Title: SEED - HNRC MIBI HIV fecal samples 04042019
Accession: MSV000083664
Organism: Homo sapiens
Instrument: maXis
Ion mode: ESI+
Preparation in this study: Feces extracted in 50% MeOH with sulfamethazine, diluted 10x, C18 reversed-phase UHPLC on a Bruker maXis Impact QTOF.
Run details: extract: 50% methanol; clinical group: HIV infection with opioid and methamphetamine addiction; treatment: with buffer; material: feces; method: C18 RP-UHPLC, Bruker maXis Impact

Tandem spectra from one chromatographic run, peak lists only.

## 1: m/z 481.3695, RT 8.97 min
Strong (>15%): 481.3675
Weak (<15%): 242.8484, 184.8896

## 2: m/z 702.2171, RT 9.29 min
Strong (>15%): 429.0904, 371.1028, 359.0328, 357.0701, 356.0721, 355.0730, 341.0207, 299.0656, 285.0118, 281.0544, 267.0010, 223.0653
Weak (<15%): 658.4796, 656.4620, 560.5109, 445.1215, 430.0902, 427.3237, 373.1019, 372.1024, 361.0276, 360.0304, 358.0723, 343.0196, 342.0198, 300.0662, 297.0839, 283.0518, 282.0525, 267.9991, 225.0450, 224.0662, 207.0325, 149.0468, 147.0668, 73.0474

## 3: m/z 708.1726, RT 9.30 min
Strong (>15%): 708.1740, 357.0706
Weak (<15%): 705.5126, 704.6010, 695.5848, 694.5792, 432.0908, 431.0916, 430.0970, 427.3189, 373.1030, 362.0357, 361.0303, 358.0732, 356.0801, 355.0746, 344.0173, 343.0221, 342.0190, 304.8378, 300.0693, 299.0836, 287.0067, 284.0485, 283.0525, 282.0551, 281.0573, 269.0009, 268.0022, 267.0022, 255.2121, 225.0596, 224.0670, 223.0674, 164.9230, 142.9401

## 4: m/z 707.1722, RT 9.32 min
Strong (>15%): 707.1718, 357.0688, 355.0731
Weak (<15%): 705.4977, 704.5930, 694.5780, 524.5225, 447.1236, 432.0935, 431.0930, 430.0914, 429.0914, 427.3180, 373.1044, 372.0986, 358.0739, 356.0728, 343.0234, 342.0190, 341.0230, 301.0679, 283.0532, 282.0516, 281.0536, 269.0038, 267.0030, 252.2701, 224.0655, 223.0625, 208.0361, 207.0350, 164.9192

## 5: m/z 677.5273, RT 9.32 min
Strong (>15%): 539.5289, 538.5219, 537.5107, 536.5091
Weak (<15%): 540.5307, 520.5168, 359.2898, 358.2853, 357.2782, 356.2684, 355.2658, 338.2567, 337.2541, 326.3066, 312.2900, 310.2627, 309.2612, 308.3008, 284.2950, 270.2827, 267.2339, 265.2545, 145.1034

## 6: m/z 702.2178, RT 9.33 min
Strong (>15%): 699.5220, 658.4802, 656.4633, 560.5027, 429.0905, 371.1023, 359.0327, 357.0720, 356.0726, 355.0725, 341.0211, 299.0640, 281.0528, 267.0016, 223.0658
Weak (<15%): 700.5150, 578.5155, 561.5097, 559.4918, 558.5280, 524.5045, 430.0943, 414.3356, 372.0985, 360.0320, 306.2781, 297.0837, 285.0121, 282.0515, 268.9992, 225.0659, 225.0454, 224.0656, 207.0350, 184.8902, 73.0465

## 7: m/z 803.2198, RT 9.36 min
Strong (>15%): 803.2231
Weak (<15%): 801.4951, 795.5516, 737.4927, 641.4335, 621.4199, 563.3778, 554.3823, 546.4960, 526.3792, 525.3484, 496.3311, 468.3119, 467.3052, 438.2958, 409.7735, 409.2684, 380.2570, 283.0244, 177.1195

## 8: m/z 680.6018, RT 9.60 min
Strong (>15%): 680.5994, 539.5254, 538.5219, 537.5440, 536.5128, 358.2859, 255.2117
Weak (<15%): 678.5875, 663.5981, 662.5859, 625.4147, 540.5292, 521.5227, 520.5159, 359.2867, 357.2816, 341.2763, 326.3067, 313.2864, 312.2893, 311.2726, 308.2998, 284.3010, 280.2654, 266.2569, 256.2240, 244.2169, 223.1665, 173.1302, 161.1353, 159.1179, 149.1301, 147.1156, 136.1229, 114.0916, 95.0861

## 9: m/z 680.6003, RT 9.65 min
Strong (>15%): 680.6013, 539.5282, 538.5236, 536.5337, 255.2131
Weak (<15%): 678.5866, 677.4158, 664.6016, 663.5972, 662.5922, 625.4203, 540.5301, 538.4509, 537.5422, 537.5071, 520.5082, 519.5052, 398.3471, 359.2973, 358.2893, 326.3115, 308.3007, 284.2986, 256.2150, 185.1375, 184.8840, 173.1369, 171.1219, 161.1353, 159.1177, 147.1176, 135.1187, 126.1256, 114.0919, 82.9475

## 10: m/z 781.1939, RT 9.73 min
Strong (>15%): 781.1917, 357.0696, 356.0731, 355.0704
Weak (<15%): 524.5032, 522.5216, 446.1251, 432.0900, 431.0899, 429.0934, 374.1093, 373.0999, 372.1035, 371.1028, 361.0329, 360.0297, 359.0615, 359.0282, 358.0709, 344.0148, 343.0194, 342.0229, 341.0196, 301.0598, 299.0685, 297.0820, 283.0491, 282.0548, 281.0533, 268.9981, 267.0010, 224.0643, 223.0653, 149.0451, 147.0679, 73.0479

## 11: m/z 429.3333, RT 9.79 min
Strong (>15%): 429.3325, 165.0926
Weak (<15%): 192.1130, 191.1095, 166.0950, 163.1107, 151.0773

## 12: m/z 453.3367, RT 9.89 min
Strong (>15%): 187.0380
Weak (<15%): 453.3342, 450.2929, 188.0393, 184.8883, 80.9494

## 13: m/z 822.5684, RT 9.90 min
Strong (>15%): 822.5692
Weak (<15%): 795.5533, 739.5516, 737.5017, 685.4809, 655.4866, 653.5161, 630.6246, 612.9081, 583.3953, 569.3883, 566.5495, 525.3599, 524.8408, 496.3311, 467.3072, 438.7896, 438.2913, 380.2480, 351.2267, 264.2702, 252.2719, 215.1580, 117.0923

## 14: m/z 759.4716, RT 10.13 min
Strong (>15%): 757.4755, 756.5338, 724.4993, 723.4988, 717.5098, 702.5156, 701.5108, 700.4987, 699.5002
Weak (<15%): 757.5834, 757.0184, 725.5032, 718.5126, 698.4879, 669.4929, 521.3105, 483.2999, 419.2538, 337.2732, 327.2312, 299.2608, 111.0809, 80.9486

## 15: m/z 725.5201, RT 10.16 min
Strong (>15%): 725.5178, 483.2970
Weak (<15%): 723.5024, 685.4296, 669.4761, 660.4771, 485.3093, 484.3007, 461.3107, 414.3063, 299.2654, 264.2717, 91.0395, 85.0256

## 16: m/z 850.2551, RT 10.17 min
Strong (>15%): 429.0909, 371.1025, 356.0745, 355.0722, 341.0196, 299.0651, 281.0529, 223.0658
Weak (<15%): 822.2370, 723.4882, 503.1071, 445.1198, 431.0883, 430.0936, 416.0428, 415.0392, 374.0915, 373.0957, 372.1056, 361.0317, 359.0318, 357.0700, 343.0126, 342.0193, 300.0669, 297.0824, 285.0118, 282.0530, 268.0006, 267.0019, 225.0666, 225.0433, 224.0663, 207.0329, 149.0455, 147.0663

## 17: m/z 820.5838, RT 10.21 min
Strong (>15%): 818.4927, 817.4818, 795.5562, 760.5463, 759.5431, 759.4796, 758.5325, 749.5089, 725.5221, 699.4861, 679.4633, 590.5151, 554.8635, 554.3868, 525.8775, 525.3542, 496.8320, 467.8118, 467.3126, 447.2935, 438.7950, 438.2939, 351.2294, 216.9248, 175.1309, 117.0935, 99.0798
Weak (<15%): 765.5337, 764.5188, 409.2631, 389.2586, 118.0964

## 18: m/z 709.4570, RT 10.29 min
Strong (>15%): 674.4850, 673.4805, 651.5005, 414.3043
Weak (<15%): 709.4509, 707.5941, 707.5025, 707.1683, 706.6096, 683.4982, 676.4879, 675.4763, 653.4984, 652.5511, 652.5022, 648.4648, 647.4676, 590.5179, 458.3694, 457.3574, 420.2466, 419.2557, 419.2176, 415.3036, 339.2698, 321.2604, 304.1962, 255.2160, 215.1809, 161.1338, 149.1335, 82.9461, 80.9473

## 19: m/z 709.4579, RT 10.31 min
Strong (>15%): 707.1660, 674.4830, 673.4796, 651.4971, 414.3030
Weak (<15%): 709.4633, 707.5035, 706.9779, 683.5025, 675.4800, 652.5000, 419.2596, 339.2698, 321.2540, 229.1575, 224.1315, 185.0156, 80.9490

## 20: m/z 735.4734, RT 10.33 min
Strong (>15%): 700.5003, 699.4956, 677.5156
Weak (<15%): 735.4786, 701.5046, 679.5195, 678.5159, 420.2603, 419.2545, 82.9456, 80.9493

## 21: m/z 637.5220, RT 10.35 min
Strong (>15%): 358.2833, 357.2814, 355.2655
Weak (<15%): 635.1476, 634.1437, 356.2687, 275.2037, 263.2398, 262.1918, 261.1895, 259.1738, 249.1883, 248.1771, 247.1698, 245.2249, 245.1563, 243.2108, 235.1677, 225.1640, 221.1539, 215.1808, 211.1482, 207.1410, 201.1653, 193.1234, 181.1231, 177.1635, 175.1478, 163.1478, 161.1335, 149.1369, 147.1200, 145.1032, 135.1193, 97.1029, 95.0881

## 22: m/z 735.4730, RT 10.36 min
Strong (>15%): 700.4984, 699.4962, 677.5162, 80.9488
Weak (<15%): 735.4742, 702.5081, 701.5020, 699.3516, 679.5190, 678.5192, 420.2614, 419.2556, 82.9448

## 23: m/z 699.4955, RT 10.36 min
Strong (>15%): 699.4973, 419.2541
Weak (<15%): 697.4784, 697.1423, 696.8032, 681.6014, 680.6011, 420.2595, 415.2998, 414.3066, 359.0148, 355.0730, 341.0235, 339.2702, 325.2168, 321.2625, 223.0648

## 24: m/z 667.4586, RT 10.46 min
Strong (>15%): 667.4551, 612.4626
Weak (<15%): 665.5984, 664.6035, 629.5583, 607.5175, 606.5347, 438.2899

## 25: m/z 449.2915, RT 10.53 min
Strong (>15%): 449.2919, 187.0376
Weak (<15%): 447.2776, 433.4333

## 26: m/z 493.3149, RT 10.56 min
Strong (>15%): 493.3173
Weak (<15%): 453.3370, 218.8683, 187.0392

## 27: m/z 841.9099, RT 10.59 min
Strong (>15%): 841.9161
Weak (<15%): 839.6387, 838.6406, 795.5342, 737.4896, 702.5071, 680.5413, 679.5292, 677.5145, 621.4225, 612.4099, 583.8951, 583.4062, 554.3723, 525.3494, 496.3342, 467.8112, 467.3167, 447.2968, 438.2857, 409.2685, 157.1260, 117.0890, 99.0810

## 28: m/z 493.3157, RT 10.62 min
Strong (>15%): 493.3147
Weak (<15%): 187.0372, 127.0379

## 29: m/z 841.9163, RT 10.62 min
Strong (>15%): 841.9164
Weak (<15%): 839.6489, 838.6453, 836.6390, 737.5159, 702.5101, 699.4902, 679.5359, 679.4651, 641.9520, 641.4351, 640.9235, 616.8674, 612.4139, 584.3985, 583.9038, 583.3926, 554.8663, 554.3777, 525.8507, 525.3527, 496.3350, 467.8109, 467.3076, 447.3085, 438.7979, 438.2850, 409.2638, 389.2479, 380.2437, 371.2447, 351.2326, 313.2054, 215.1440, 157.1240, 80.9479

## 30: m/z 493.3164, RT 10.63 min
Strong (>15%): 493.3167
Weak (<15%): 158.9609, 90.9766
